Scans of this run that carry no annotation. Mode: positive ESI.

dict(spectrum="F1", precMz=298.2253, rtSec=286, ms2=[(159.069, 100), (172.077, 82), (173.083, 18), (160.073, 16), (186.091, 8), (296.203, 7), (184.077, 7), (198.093, 7), (185.084, 3), (145.053, 3), (174.086, 3), (199.099, 3)])

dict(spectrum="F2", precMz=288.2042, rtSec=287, ms2=[(175.064, 100), (286.184, 34), (188.071, 27), (186.056, 24), (147.068, 19), (176.068, 12), (146.061, 10), (189.077, 8), (202.087, 4), (187.060, 3)])

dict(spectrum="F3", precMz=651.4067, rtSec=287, ms2=[(153.128, 100), (171.140, 83), (135.122, 20), (189.148, 19), (147.062, 11), (275.115, 10), (293.117, 9), (154.133, 9), (136.115, 8), (257.103, 7), (239.099, 7), (172.143, 7), (111.055, 5), (201.075, 5), (85.028, 5), (116.079, 4), (149.054, 4), (146.019, 4)])

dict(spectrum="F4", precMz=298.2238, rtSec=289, ms2=[(159.068, 100), (296.203, 74), (172.079, 72), (210.093, 26), (173.084, 18), (184.078, 16), (199.098, 11), (183.067, 10), (196.082, 10), (198.093, 10), (175.065, 9), (176.070, 8), (160.069, 8), (186.086, 8), (224.109, 7), (188.069, 7), (211.104, 6), (185.081, 6)])

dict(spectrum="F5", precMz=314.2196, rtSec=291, ms2=[(159.070, 100), (175.064, 52), (172.078, 45), (198.093, 22), (160.074, 21), (188.072, 20), (184.077, 20), (158.062, 19), (296.201, 17), (162.057, 16), (174.055, 15), (176.072, 15), (186.088, 12), (216.102, 12), (173.082, 11), (183.069, 9), (146.060, 9), (212.106, 7)])

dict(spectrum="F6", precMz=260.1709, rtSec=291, ms2=[(260.167, 100), (175.065, 60), (188.071, 17), (147.074, 10), (177.068, 9), (186.053, 9), (146.060, 7), (176.067, 6), (171.080, 5), (130.067, 5), (129.073, 4), (244.039, 4), (158.057, 3), (159.072, 3), (187.065, 3), (243.084, 3)])

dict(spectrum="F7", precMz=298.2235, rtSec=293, ms2=[(159.068, 100), (172.077, 53), (184.078, 37), (296.203, 22), (185.085, 20), (186.091, 17), (210.090, 15), (183.071, 14), (173.081, 13), (198.092, 12), (196.075, 9), (188.071, 7), (230.113, 7), (175.059, 7), (174.058, 7), (160.067, 6), (146.058, 5), (177.034, 5)])

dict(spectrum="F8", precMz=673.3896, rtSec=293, ms2=[(381.260, 100), (315.104, 64), (503.249, 32), (527.321, 23), (333.120, 20), (504.245, 18), (211.130, 14), (357.183, 11), (382.257, 10), (409.170, 10), (245.033, 9), (212.137, 9), (505.261, 8), (286.180, 8), (528.327, 8), (353.314, 7), (284.138, 7), (519.210, 7)])

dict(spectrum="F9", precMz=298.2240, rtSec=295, ms2=[(159.068, 100), (184.078, 100), (185.083, 58), (172.077, 43), (296.194, 35), (198.093, 26), (186.090, 25), (210.090, 14), (160.070, 12), (214.123, 10), (168.075, 10), (169.085, 10), (196.067, 9), (173.080, 8), (145.050, 7), (175.059, 7), (211.106, 6), (270.069, 6)])

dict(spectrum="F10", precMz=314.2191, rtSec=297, ms2=[(175.064, 100), (188.072, 54), (312.228, 52), (159.068, 46), (198.089, 31), (146.063, 29), (147.070, 21), (174.057, 19), (172.077, 18), (184.075, 18), (199.104, 13), (133.048, 12), (189.078, 11), (160.078, 10), (176.068, 10), (186.060, 10), (202.086, 9), (185.085, 9)])

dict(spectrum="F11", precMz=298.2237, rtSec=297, ms2=[(159.069, 100), (184.078, 91), (185.082, 64), (172.078, 44), (296.198, 25), (173.081, 23), (186.092, 20), (183.070, 18), (210.092, 16), (198.091, 13), (211.101, 11), (212.107, 10), (168.081, 7), (158.062, 7), (196.072, 6), (130.067, 6), (214.119, 6), (177.051, 5)])

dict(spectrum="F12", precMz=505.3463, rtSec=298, ms2=[(153.129, 100), (171.140, 61), (135.118, 57), (154.131, 33), (69.075, 17), (87.049, 12), (136.118, 10), (308.021, 9), (179.024, 9), (305.197, 9), (162.097, 9), (111.117, 8), (101.058, 8), (115.078, 7), (235.179, 7), (173.146, 7), (490.357, 7), (172.149, 6)])

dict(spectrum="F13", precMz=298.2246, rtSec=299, ms2=[(159.069, 100), (184.077, 89), (185.084, 55), (172.076, 49), (168.082, 19), (186.094, 19), (198.093, 15), (173.083, 10), (160.075, 7), (158.061, 6), (296.202, 3), (211.100, 3)])

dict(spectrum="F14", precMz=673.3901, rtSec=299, ms2=[(315.105, 100), (381.260, 99), (382.264, 45), (503.240, 44), (527.317, 34), (211.130, 31), (169.052, 24), (357.188, 17), (333.107, 14), (528.335, 13), (316.104, 12), (204.064, 11), (373.187, 11), (504.236, 11), (298.200, 10), (356.120, 10), (460.206, 10), (530.248, 10)])

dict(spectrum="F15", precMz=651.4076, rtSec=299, ms2=[(171.140, 100), (153.127, 91), (135.119, 19), (154.133, 15), (71.050, 8), (157.049, 8), (275.114, 8), (193.089, 8), (172.149, 7), (293.135, 7), (171.072, 6), (454.209, 6), (153.061, 6), (244.935, 6), (147.065, 5), (189.154, 5), (300.240, 5), (163.154, 5)])

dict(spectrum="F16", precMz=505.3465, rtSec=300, ms2=[(153.128, 100), (171.139, 46), (135.123, 17), (154.131, 16), (71.049, 9), (97.068, 7), (136.126, 7), (93.072, 5), (69.070, 5), (190.177, 5), (269.096, 5), (73.061, 4), (82.866, 4), (174.145, 4), (270.174, 3), (79.052, 3), (111.079, 3), (189.141, 3)])

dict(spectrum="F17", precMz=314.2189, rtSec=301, ms2=[(175.063, 100), (159.070, 59), (312.231, 51), (188.071, 50), (172.076, 37), (174.055, 29), (146.061, 21), (198.091, 18), (184.077, 16), (189.081, 13), (176.068, 12), (162.056, 11), (147.066, 10), (158.061, 9), (186.078, 8), (185.080, 7), (173.082, 7), (214.118, 5)])

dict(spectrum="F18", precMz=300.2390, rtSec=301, ms2=[(298.218, 100), (159.070, 48), (184.078, 30), (172.077, 26), (185.084, 15), (186.091, 8), (173.083, 8), (160.072, 7), (168.081, 4), (198.092, 4)])

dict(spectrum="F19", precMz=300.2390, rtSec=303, ms2=[(298.219, 100), (159.070, 50), (184.077, 39), (185.085, 27), (172.078, 26), (160.070, 10), (168.082, 7), (173.081, 7), (186.090, 6), (198.094, 4)])

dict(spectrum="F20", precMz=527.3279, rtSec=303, ms2=[(357.188, 100), (211.133, 76), (381.258, 45), (158.996, 15), (358.191, 10), (382.267, 10), (166.139, 9), (286.211, 9), (127.039, 8), (185.000, 8), (225.123, 7), (284.181, 7), (380.251, 7), (85.032, 7), (187.064, 7), (249.113, 7), (323.136, 7), (339.177, 7)])

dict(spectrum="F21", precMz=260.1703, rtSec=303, ms2=[(175.065, 100), (146.065, 30), (258.153, 21), (186.056, 18), (147.063, 16), (188.064, 15), (189.080, 12), (130.067, 10), (134.096, 10), (200.068, 9), (148.075, 8), (172.078, 8)])

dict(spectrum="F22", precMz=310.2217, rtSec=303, ms2=[(159.069, 100), (172.079, 62), (198.089, 56), (310.220, 43), (175.064, 31), (186.092, 29), (188.068, 28), (160.074, 28), (184.078, 27), (185.085, 26), (146.065, 21), (210.092, 18), (177.042, 16), (196.076, 14), (174.067, 13), (256.164, 13), (224.108, 11), (258.157, 10)])

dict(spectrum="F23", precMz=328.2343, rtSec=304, ms2=[(326.243, 100), (328.232, 73), (159.068, 54), (172.077, 50), (160.075, 22), (158.059, 21), (175.061, 20), (188.073, 20), (325.232, 20), (199.096, 16), (146.065, 15), (120.058, 11), (185.087, 11), (214.147, 11), (134.044, 11), (226.128, 11), (258.178, 10), (187.226, 10)])

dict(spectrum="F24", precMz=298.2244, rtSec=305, ms2=[(184.077, 100), (185.084, 76), (159.068, 62), (172.078, 44), (186.091, 22), (198.092, 19), (168.081, 15), (173.085, 7), (160.073, 6), (158.061, 4), (187.096, 4)])

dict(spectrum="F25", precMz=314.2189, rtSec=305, ms2=[(175.063, 100), (159.070, 74), (188.072, 44), (162.057, 22), (172.076, 20), (147.069, 19), (174.060, 19), (146.065, 16), (189.077, 11), (158.057, 10), (184.079, 10), (176.071, 9), (198.091, 9), (200.081, 8), (214.099, 8), (312.209, 7), (202.086, 7), (186.067, 7)])

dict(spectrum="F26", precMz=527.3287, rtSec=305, ms2=[(381.261, 100), (357.190, 100), (211.129, 76), (358.199, 17), (382.261, 12), (187.059, 10), (298.208, 8), (300.241, 8), (212.137, 7), (253.143, 7), (252.160, 6), (363.268, 6), (183.124, 6), (324.168, 6), (409.161, 6), (336.143, 6), (243.153, 5), (398.322, 5)])

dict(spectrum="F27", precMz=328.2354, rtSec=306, ms2=[(326.247, 100), (159.068, 51), (175.062, 19), (172.076, 18), (186.088, 14), (173.081, 12), (187.087, 9), (158.057, 8), (325.227, 8), (202.078, 6), (174.103, 5), (277.091, 5), (184.074, 5), (210.099, 5), (240.131, 5), (233.091, 5), (192.027, 5), (310.217, 5)])

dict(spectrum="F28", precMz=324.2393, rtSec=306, ms2=[(172.077, 100), (198.093, 67), (159.071, 49), (186.094, 43), (173.087, 24), (185.085, 17), (184.073, 12), (160.075, 11), (174.044, 11), (144.046, 10), (199.090, 10), (109.106, 10), (203.036, 9), (226.116, 9), (183.063, 8), (230.036, 8), (161.076, 7), (179.079, 7)])

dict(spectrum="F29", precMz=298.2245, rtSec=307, ms2=[(159.069, 100), (184.077, 75), (172.077, 53), (185.084, 43), (186.087, 18), (168.082, 11), (173.084, 9), (160.076, 9), (198.089, 8), (199.097, 3)])

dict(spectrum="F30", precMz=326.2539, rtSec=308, ms2=[(324.231, 100), (172.078, 50), (159.070, 37), (184.077, 32), (198.095, 26), (186.093, 18), (185.081, 15), (160.076, 15), (173.081, 11), (199.101, 9), (158.059, 7), (296.200, 6), (226.121, 6), (156.076, 5), (284.202, 5), (183.065, 5), (256.176, 5), (175.066, 4)])

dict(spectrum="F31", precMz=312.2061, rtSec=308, ms2=[(175.065, 100), (188.074, 73), (146.061, 39), (186.061, 28), (245.109, 21), (174.058, 19), (162.053, 18), (189.080, 17), (170.093, 16), (198.089, 15), (202.093, 14), (172.082, 14), (159.064, 13), (176.068, 13), (214.085, 13), (200.075, 13), (213.085, 11), (185.080, 11)])

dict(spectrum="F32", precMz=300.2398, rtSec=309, ms2=[(298.218, 100), (159.070, 63), (172.075, 48), (184.079, 31), (185.083, 20), (173.078, 19), (168.084, 12), (186.090, 12), (160.074, 11), (188.081, 6), (232.109, 6), (198.089, 4), (298.354, 4), (200.075, 4), (175.065, 4), (228.105, 4), (176.060, 4), (142.064, 4)])

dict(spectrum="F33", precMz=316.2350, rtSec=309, ms2=[(159.068, 100), (314.212, 77), (175.063, 45), (188.072, 30), (186.089, 29), (162.057, 27), (172.079, 24), (176.070, 15), (146.065, 8), (298.216, 8), (200.110, 7), (189.081, 7), (147.064, 6), (174.056, 6), (173.081, 6), (158.063, 6), (198.092, 6), (160.074, 5)])

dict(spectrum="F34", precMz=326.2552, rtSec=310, ms2=[(324.233, 100), (172.076, 56), (198.092, 43), (159.068, 37), (160.076, 23), (184.076, 22), (173.082, 17), (185.084, 13), (199.098, 13), (225.119, 6), (186.089, 6), (168.084, 5), (212.109, 5), (183.069, 5), (174.086, 4), (210.090, 4), (190.036, 4), (224.110, 4)])

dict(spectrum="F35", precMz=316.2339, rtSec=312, ms2=[(314.214, 100), (159.071, 99), (175.064, 58), (172.076, 32), (188.074, 30), (186.090, 30), (162.057, 23), (160.067, 15), (176.069, 13), (146.057, 13), (298.216, 10), (189.084, 10), (173.084, 10), (144.048, 8), (158.058, 8), (200.077, 7), (299.223, 6), (147.070, 5)])

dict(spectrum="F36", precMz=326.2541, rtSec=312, ms2=[(324.235, 100), (172.077, 68), (159.069, 53), (173.085, 30), (186.092, 25), (198.095, 24), (184.077, 17), (160.071, 16), (185.082, 16), (196.076, 9), (211.098, 8), (199.096, 8), (256.172, 6), (240.141, 6), (212.104, 5), (153.128, 5), (324.352, 4), (183.084, 4)])

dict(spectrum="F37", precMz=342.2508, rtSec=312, ms2=[(159.071, 100), (172.078, 69), (340.231, 54), (184.075, 47), (186.087, 44), (158.057, 36), (196.077, 34), (238.120, 33), (200.108, 32), (324.233, 32), (160.070, 31), (175.063, 29), (198.094, 29), (176.068, 28), (177.076, 23), (226.128, 22), (219.175, 21), (230.116, 20)])

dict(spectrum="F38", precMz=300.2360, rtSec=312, ms2=[(298.216, 100), (184.076, 55), (159.068, 50), (172.081, 35), (185.084, 22), (216.916, 18), (115.085, 17), (200.131, 16), (203.018, 15), (188.073, 15), (163.072, 14), (186.090, 13), (187.095, 12), (210.099, 12), (211.098, 12), (146.026, 10), (174.103, 10), (203.091, 10)])

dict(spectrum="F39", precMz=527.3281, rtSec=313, ms2=[(381.262, 100), (211.133, 70), (357.189, 56), (382.258, 26), (358.195, 15), (212.130, 10), (281.148, 8), (383.261, 8), (98.974, 8), (187.057, 6), (355.318, 6), (385.191, 6), (97.106, 5), (221.105, 5), (245.105, 5), (305.130, 5), (158.996, 5), (267.123, 5)])

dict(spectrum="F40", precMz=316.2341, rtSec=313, ms2=[(314.216, 100), (175.062, 66), (159.069, 64), (172.078, 25), (188.071, 23), (186.088, 21), (162.058, 19), (147.070, 14), (146.061, 12), (160.075, 11), (170.098, 11), (298.220, 11), (245.095, 8), (203.091, 7), (209.084, 7), (202.073, 7), (277.218, 6), (247.109, 5)])

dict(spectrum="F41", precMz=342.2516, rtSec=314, ms2=[(159.070, 100), (172.082, 35), (160.079, 31), (340.227, 31), (296.291, 31), (175.064, 28), (324.237, 25), (325.225, 25), (198.094, 23), (183.069, 21), (212.107, 15), (173.087, 14), (174.055, 14), (186.061, 14), (176.077, 13), (144.047, 13), (252.170, 12), (95.081, 12)])

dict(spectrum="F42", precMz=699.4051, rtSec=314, ms2=[(407.282, 100), (315.103, 94), (699.400, 86), (503.245, 39), (408.285, 28), (83.034, 26), (335.115, 22), (316.105, 21), (555.339, 16), (371.096, 16), (409.305, 16), (333.120, 15), (222.053, 15), (157.049, 15), (614.206, 14), (213.075, 12), (449.291, 12), (336.131, 12)])

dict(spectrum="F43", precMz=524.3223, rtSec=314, ms2=[(381.261, 100), (211.129, 71), (357.186, 66), (171.136, 30), (153.122, 16), (169.044, 14), (358.195, 12), (380.164, 12), (314.204, 12), (271.128, 11), (411.189, 10), (439.228, 10), (135.121, 10), (247.045, 10), (196.085, 10), (221.029, 10), (143.000, 9), (287.104, 9)])

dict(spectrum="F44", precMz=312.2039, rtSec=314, ms2=[(188.071, 100), (146.060, 61), (175.063, 60), (312.207, 51), (174.057, 37), (209.089, 31), (186.058, 29), (176.077, 28), (201.079, 27), (263.110, 27), (245.102, 25), (264.121, 24), (97.037, 21), (149.025, 21), (189.075, 18), (132.044, 17), (140.987, 15), (226.080, 15)])

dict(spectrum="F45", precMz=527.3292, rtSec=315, ms2=[(381.260, 100), (211.132, 91), (357.189, 66), (382.261, 22), (358.195, 9), (411.219, 9), (187.059, 8), (373.153, 8), (169.047, 7), (124.110, 6), (473.219, 6), (203.024, 5), (212.128, 5), (246.094, 5), (359.193, 5), (525.324, 5), (245.041, 5), (222.111, 4)])

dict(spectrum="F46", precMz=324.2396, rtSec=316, ms2=[(172.076, 100), (198.092, 87), (159.070, 58), (184.077, 57), (160.072, 35), (173.082, 28), (185.084, 22), (199.100, 18), (183.070, 13), (186.087, 12), (224.108, 8), (225.113, 7), (210.096, 6), (212.108, 6), (168.079, 5), (254.157, 5), (211.098, 5), (197.091, 5)])

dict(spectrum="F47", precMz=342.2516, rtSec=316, ms2=[(159.067, 100), (172.076, 53), (173.079, 29), (200.102, 26), (175.064, 24), (301.142, 20), (325.237, 18), (176.070, 16), (324.239, 16), (177.042, 15), (217.095, 14), (245.145, 14), (107.085, 14), (188.073, 14), (145.058, 14), (254.169, 14), (135.109, 13), (158.065, 13)])

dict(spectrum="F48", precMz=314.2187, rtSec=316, ms2=[(175.063, 100), (174.054, 33), (312.205, 24), (188.077, 23), (186.063, 22), (170.095, 20), (91.054, 19), (189.072, 17), (212.069, 17), (187.061, 16), (199.069, 15), (184.074, 14), (106.065, 14), (172.082, 13), (301.899, 13), (176.073, 12), (203.027, 11), (227.097, 11)])

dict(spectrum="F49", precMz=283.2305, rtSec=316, ms2=[(186.054, 100), (175.065, 28), (188.073, 21), (159.060, 15), (197.131, 13), (200.063, 11), (129.073, 11), (176.060, 10), (146.066, 10), (170.106, 9), (198.081, 9), (201.074, 9), (174.053, 9), (187.078, 8), (229.128, 8), (150.055, 8), (151.037, 8), (196.076, 8)])

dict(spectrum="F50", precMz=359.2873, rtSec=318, ms2=[(153.128, 100), (135.118, 70), (296.295, 19), (154.133, 17), (171.134, 17), (297.299, 17), (97.065, 16), (93.066, 14), (81.071, 13), (107.087, 11), (109.102, 10), (172.140, 9), (69.070, 7), (95.088, 7), (112.117, 6), (119.058, 6), (127.118, 6), (155.138, 5)])

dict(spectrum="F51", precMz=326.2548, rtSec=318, ms2=[(326.250, 100), (324.231, 29), (172.077, 27), (198.091, 13), (159.070, 12), (184.077, 8), (173.083, 7), (185.084, 5), (160.075, 4), (186.093, 4), (199.100, 3), (170.054, 2), (145.052, 2), (224.105, 2), (200.109, 2), (210.090, 2), (130.067, 1), (190.031, 1)])

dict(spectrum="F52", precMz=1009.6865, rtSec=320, ms2=[(171.141, 100), (153.128, 53), (189.149, 34), (359.281, 16), (341.269, 15), (172.143, 14), (135.118, 11), (153.049, 9), (293.122, 8), (275.116, 8), (257.106, 7), (239.093, 6), (154.131, 5), (360.287, 4), (190.151, 4), (201.079, 3), (147.067, 3), (171.063, 3)])

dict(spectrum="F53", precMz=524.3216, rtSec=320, ms2=[(381.262, 100), (357.190, 74), (211.133, 49), (153.130, 40), (169.049, 19), (171.142, 15), (263.121, 15), (187.054, 12), (406.249, 10), (386.667, 9), (154.131, 8), (201.124, 8), (229.148, 8), (130.060, 8), (98.974, 8), (146.999, 8), (221.114, 8), (163.032, 7)])

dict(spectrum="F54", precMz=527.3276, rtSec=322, ms2=[(381.260, 100), (357.186, 77), (211.132, 41), (382.273, 27), (187.052, 17), (212.141, 14), (229.147, 14), (332.170, 14), (169.052, 13), (87.048, 12), (430.760, 12), (268.176, 11), (287.100, 11), (330.372, 11), (374.962, 11), (242.160, 10), (247.215, 10), (266.165, 10)])

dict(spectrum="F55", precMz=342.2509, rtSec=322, ms2=[(159.071, 100), (172.077, 77), (176.071, 67), (186.090, 48), (244.138, 41), (324.228, 41), (158.062, 37), (162.062, 32), (174.058, 30), (200.102, 29), (184.073, 28), (173.083, 26), (175.069, 24), (188.073, 24), (161.076, 24), (160.071, 21), (185.099, 19), (265.147, 16)])

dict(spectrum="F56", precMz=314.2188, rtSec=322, ms2=[(188.073, 100), (175.063, 95), (170.100, 66), (176.068, 48), (312.220, 42), (120.046, 38), (174.053, 36), (186.085, 25), (198.094, 22), (296.202, 20), (189.080, 18), (171.097, 17), (227.097, 17), (85.026, 16), (146.068, 15), (199.063, 13), (188.160, 13), (296.331, 13)])

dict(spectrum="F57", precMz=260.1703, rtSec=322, ms2=[(260.168, 100), (175.064, 43), (188.074, 23), (147.068, 18), (176.068, 8), (202.083, 7), (146.057, 5), (91.054, 4), (133.042, 4), (201.079, 4), (172.082, 4), (214.109, 4), (160.083, 4), (161.044, 4), (186.054, 3)])

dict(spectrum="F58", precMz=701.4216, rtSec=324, ms2=[(409.291, 100), (315.103, 42), (555.347, 30), (503.253, 27), (211.129, 19), (410.302, 12), (357.182, 11), (531.283, 11), (584.882, 11), (316.114, 11), (532.273, 10), (333.118, 10), (202.011, 9), (592.088, 9), (199.060, 8), (506.995, 8), (385.202, 8), (198.134, 8)])

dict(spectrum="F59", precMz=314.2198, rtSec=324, ms2=[(175.062, 100), (188.067, 44), (186.055, 42), (312.206, 36), (146.057, 26), (189.070, 20), (170.098, 16), (176.065, 14), (159.068, 13), (221.067, 11), (163.048, 11), (160.067, 10), (200.065, 10), (273.210, 10), (217.104, 10), (298.200, 10), (174.059, 9), (184.071, 9)])

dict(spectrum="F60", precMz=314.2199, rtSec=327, ms2=[(175.067, 100), (202.082, 96), (188.071, 81), (272.204, 58), (147.072, 57), (186.058, 57), (146.060, 54), (174.053, 50), (176.071, 36), (132.052, 31), (234.124, 30), (312.199, 28), (120.047, 27), (159.065, 27), (200.068, 27), (245.125, 27), (154.068, 26), (185.070, 26)])

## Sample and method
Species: Pseudomonas aeruginosa
Instrument: microTOF LC
Study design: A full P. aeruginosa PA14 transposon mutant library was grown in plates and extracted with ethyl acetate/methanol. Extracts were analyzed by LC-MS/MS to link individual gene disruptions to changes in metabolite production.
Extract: ethyl acetate/methanol
Strain: PA14
Genotype: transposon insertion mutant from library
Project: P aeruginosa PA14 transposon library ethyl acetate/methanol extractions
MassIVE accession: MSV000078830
